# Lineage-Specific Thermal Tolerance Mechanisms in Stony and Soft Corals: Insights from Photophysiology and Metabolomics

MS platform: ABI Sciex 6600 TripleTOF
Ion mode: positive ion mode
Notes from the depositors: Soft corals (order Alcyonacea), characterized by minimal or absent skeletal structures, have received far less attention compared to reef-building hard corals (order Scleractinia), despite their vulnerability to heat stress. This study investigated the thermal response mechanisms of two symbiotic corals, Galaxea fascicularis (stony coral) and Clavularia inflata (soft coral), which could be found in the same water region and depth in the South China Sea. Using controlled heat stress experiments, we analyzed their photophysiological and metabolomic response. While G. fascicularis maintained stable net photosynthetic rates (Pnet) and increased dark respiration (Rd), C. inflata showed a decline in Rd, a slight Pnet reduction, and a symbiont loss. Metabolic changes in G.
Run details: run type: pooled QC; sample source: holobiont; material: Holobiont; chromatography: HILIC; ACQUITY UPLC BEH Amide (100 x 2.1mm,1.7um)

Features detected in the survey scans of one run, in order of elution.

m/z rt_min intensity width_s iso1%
325.103 0.88 1.6e6 7 -
359.295 0.89 6.1e6 5 -
206.139 0.89 2.3e6 3 -
488.161 0.89 2.1e6 13 -
325.237 0.89 2.0e6 3 -
331.299 0.89 1.7e6 3 -
307.227 0.90 5.9e6 5 -
254.129 0.90 3.0e6 9 -
574.432 0.90 2.7e6 9 -
748.541 0.90 2.5e6 4 -
605.421 0.90 2.3e6 8 -
397.295 0.90 2.2e6 3 -
254.103 0.90 2.1e6 3 -
605.245 0.90 1.9e6 46 -
510.247 0.90 1.6e6 3 -
159.092 0.90 1.6e6 3 -
340.114 0.91 8.6e6 4 -
405.277 0.91 7.6e6 7 24
322.103 0.91 6.0e6 3 -
273.108 0.91 5.8e6 5 -
393.300 0.91 5.7e6 6 -
295.238 0.91 5.4e6 3 -
155.010 0.91 4.4e6 7 -
469.195 0.91 4.3e6 8 -
422.303 0.91 3.1e6 5 -
266.114 0.91 2.5e6 5 -
136.112 0.91 1.8e6 6 -
292.233 0.91 1.5e6 5 -
277.180 0.92 1.2e7 5 15
614.256 0.92 7.0e6 5 -
225.087 0.92 6.3e6 5 -
487.192 0.92 6.3e6 8 24
363.289 0.92 5.1e6 7 -
179.045 0.92 4.5e6 5 -
189.087 0.92 4.0e6 7 -
385.124 0.92 3.9e6 10 -
165.030 0.92 3.8e6 7 -
249.185 0.92 2.7e6 6 -
151.050 0.92 2.2e6 4 -
316.103 0.92 2.0e6 4 -
185.056 0.92 2.0e6 3 -
820.599 0.92 1.7e6 3 -
487.157 0.93 6.8e6 17 -
347.258 0.93 3.9e6 13 -
240.098 0.93 2.7e6 17 -
179.143 0.93 2.1e6 9 -
848.320 0.93 1.7e6 16 -
379.284 0.93 1.2e6 4 -
86.097 0.93 1.1e6 9 -
806.583 0.94 1.5e7 5 42
259.129 0.94 2.6e6 5 -
241.119 0.94 1.9e6 8 -
600.241 0.95 1.1e7 6 30
331.263 0.95 1.0e7 7 23
293.211 0.95 3.5e6 8 -
216.077 0.95 3.3e6 12 -
321.279 0.95 3.2e6 6 -
792.566 0.95 1.9e6 5 -
411.189 0.96 3.5e6 6 -
343.114 0.96 3.4e6 10 -
369.264 0.96 3.3e6 5 -
303.268 0.96 2.8e6 7 -
174.987 0.96 2.2e6 9 -
251.201 0.96 2.0e6 7 -
176.985 0.96 2.0e6 11 -
308.088 0.96 1.7e6 3 -
153.114 0.96 1.6e6 80 -
365.269 0.97 1.3e7 7 28
430.182 0.97 8.6e6 4 21
281.013 0.97 5.6e6 6 -
283.011 0.97 5.3e6 6 -
481.201 0.97 2.8e6 78 -
97.040 0.97 2.4e6 7 -
389.267 0.97 1.8e6 5 -
435.137 0.97 1.6e6 3 -
407.356 0.97 1.4e6 10 -
894.325 0.97 1.4e6 18 -
655.255 0.97 1.3e6 9 -
725.286 0.97 1.3e6 8 -
275.201 0.97 1.3e6 5 -
785.299 0.97 1.1e6 7 -
542.198 0.99 6.3e6 10 22
261.108 0.99 6.3e6 7 -
434.322 0.99 5.8e6 6 45
304.122 0.99 3.0e6 9 -
428.365 0.99 1.9e6 3 -
519.182 0.99 1.8e6 30 -
528.499 0.99 1.7e6 6 -
417.151 0.99 1.3e6 5 -
198.076 0.99 1.2e6 7 -
321.243 1.00 1.1e7 9 21
850.610 1.00 9.4e6 5 40
344.145 1.00 6.4e6 7 -
353.269 1.00 5.5e6 7 28
452.239 1.00 3.2e6 6 -
287.066 1.00 2.6e6 8 -
425.809 1.00 2.5e6 4 -
243.098 1.00 2.5e6 18 -
429.203 1.00 2.4e6 7 -
569.385 1.00 2.0e6 9 -
464.239 1.00 2.0e6 7 -
318.138 1.00 1.8e6 5 -
554.199 1.00 1.7e6 12 -
305.134 1.00 1.7e6 5 -
645.234 1.00 1.4e6 48 -
171.076 1.00 1.4e6 6 -
862.335 1.00 1.4e6 11 -
292.129 1.00 1.2e6 8 -
157.061 1.01 1.0e7 8 -
612.409 1.01 7.8e6 5 38
355.248 1.01 7.4e6 6 22
590.427 1.01 7.3e6 5 42
546.401 1.01 6.9e6 13 31
766.619 1.01 4.6e6 20 51
429.373 1.01 2.6e6 5 -
459.161 1.01 2.4e6 8 -
417.202 1.01 2.1e6 3 -
210.077 1.01 1.6e6 5 -
626.256 1.01 1.1e6 3 -
282.120 1.02 1.1e7 7 -
227.103 1.02 4.7e6 7 -
303.232 1.02 2.2e6 14 -
219.098 1.02 2.0e6 6 -
604.567 1.02 1.7e6 22 -
257.124 1.02 1.6e6 5 -
752.604 1.02 1.6e6 17 -
108.045 1.02 1.5e6 3 -
237.064 1.02 1.4e6 5 -
463.343 1.02 1.4e6 4 -
667.243 1.02 1.1e6 6 -
339.253 1.03 9.1e6 7 22
245.113 1.03 8.2e6 7 -
137.071 1.03 5.5e6 16 -
338.135 1.03 3.8e6 7 -
216.087 1.03 1.2e6 9 -
498.172 1.04 2.8e6 9 -
452.373 1.04 1.8e6 3 -
576.217 1.04 1.7e6 20 -
880.576 1.04 1.3e6 18 -
637.235 1.04 1.3e6 10 -
708.259 1.04 1.2e6 10 -
528.183 1.05 1.5e7 11 24
289.103 1.05 1.5e7 9 14
894.636 1.05 5.6e6 5 48
447.822 1.05 2.8e6 6 59
430.190 1.05 2.2e6 4 -
79.021 1.05 1.5e6 3 -
259.093 1.05 1.4e6 10 -
456.335 1.06 8.5e6 7 58
381.129 1.06 2.4e6 7 -
149.107 1.06 1.2e6 5 -
586.556 1.06 1.2e6 5 -
475.193 1.06 1.2e6 6 -
878.569 1.07 6.2e6 30 61
304.263 1.07 3.1e6 6 -
398.327 1.07 1.3e6 8 -
482.395 1.07 1.2e6 13 -
833.307 1.07 1.1e6 7 -
388.144 1.07 1.1e6 9 -
316.199 1.07 1.1e6 3 -
125.090 1.07 1.1e6 7 -
163.087 1.07 1.0e6 7 -
81.045 1.07 9.7e5 5 -
317.211 1.08 5.0e6 15 25
496.157 1.08 2.2e6 15 -
485.356 1.08 1.7e6 5 -
563.204 1.08 1.4e6 8 -
351.217 1.10 5.3e6 5 -
296.124 1.10 5.2e6 6 -
453.151 1.10 4.6e6 9 -
139.087 1.10 3.5e6 9 -
938.662 1.10 2.6e6 7 -
471.161 1.10 1.5e6 3 -
438.156 1.10 1.3e6 9 -
521.188 1.10 1.2e6 10 -
478.348 1.11 1.1e7 6 54
333.206 1.11 4.2e6 6 -
96.081 1.11 2.9e6 99 -
253.145 1.11 2.6e6 26 -
305.211 1.11 2.2e6 8 -
468.238 1.11 1.9e6 13 -
354.337 1.11 1.4e6 3 -
293.211 1.11 1.4e6 10 -
676.233 1.11 1.2e6 13 -
486.248 1.11 1.1e6 6 -
251.103 1.11 1.0e6 7 -
469.835 1.12 3.1e6 5 73
113.071 1.12 2.9e6 80 -
158.071 1.12 2.0e6 100 -
389.267 1.12 1.5e6 3 -
805.276 1.12 1.1e6 7 -
314.277 1.12 1.1e6 5 -
113.082 1.12 1.1e6 7 -
264.218 1.13 7.2e6 8 -
195.123 1.13 2.5e6 8 -
400.379 1.13 2.5e6 7 -
435.324 1.13 1.8e6 13 -
450.187 1.13 1.7e6 46 -
277.216 1.13 1.6e6 3 -
495.295 1.13 1.6e6 5 -
